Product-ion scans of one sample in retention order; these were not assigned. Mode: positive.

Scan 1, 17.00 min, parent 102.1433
58.068 20
60.048 100
60.084 99
72.081 12
74.098 46
74.102 30

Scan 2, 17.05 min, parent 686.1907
59.062 14
686.191 100

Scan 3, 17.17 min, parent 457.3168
59.060 50
59.071 50
173.042 50
372.168 75
399.255 50
423.229 50
440.270 100

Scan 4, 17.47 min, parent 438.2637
239.157 50
421.344 100
421.355 85
421.361 100

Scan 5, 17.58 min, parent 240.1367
85.044 24
89.064 24
127.084 50
137.998 24
163.003 38
179.028 24
180.020 24
180.025 50
180.031 100
180.978 38
181.180 24
198.123 38
223.116 24

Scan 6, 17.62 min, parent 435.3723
59.060 32
179.020 64
435.368 100

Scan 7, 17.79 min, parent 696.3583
696.062 10
696.151 15
696.323 30
696.342 50
696.349 55
696.360 100
696.368 85
696.394 40
696.416 20
696.442 20
696.539 20
696.662 10

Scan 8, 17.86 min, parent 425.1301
238.988 7
304.952 7
364.971 10
366.934 7
366.950 17
381.153 7
425.128 50
425.134 100

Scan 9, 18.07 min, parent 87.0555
59.047 4
59.051 12
59.061 4
70.025 4
87.052 100
87.057 95

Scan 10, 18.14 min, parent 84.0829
69.055 4
84.080 59
84.085 100

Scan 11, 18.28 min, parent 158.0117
54.997 4
98.973 27
98.975 45
98.978 55
99.015 14
102.093 9
140.005 9
158.008 64
158.011 100

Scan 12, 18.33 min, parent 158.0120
54.986 4
54.997 8
97.990 8
98.968 16
98.975 67
98.978 67
158.011 100
158.015 61

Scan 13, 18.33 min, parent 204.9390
57.075 3
145.045 6
149.021 100
149.025 91
204.936 9
204.942 16

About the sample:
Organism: Homo sapiens
Preparation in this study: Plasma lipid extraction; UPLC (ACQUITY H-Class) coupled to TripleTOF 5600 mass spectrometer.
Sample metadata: material: plasma; clinical group: healthy control
Dataset: Comparable plasma lipid changes in patients with high-grade cervical intraepithelial neoplasia and patients with cervical cancer
Keywords: Cervical cancer, Lipid metabolism
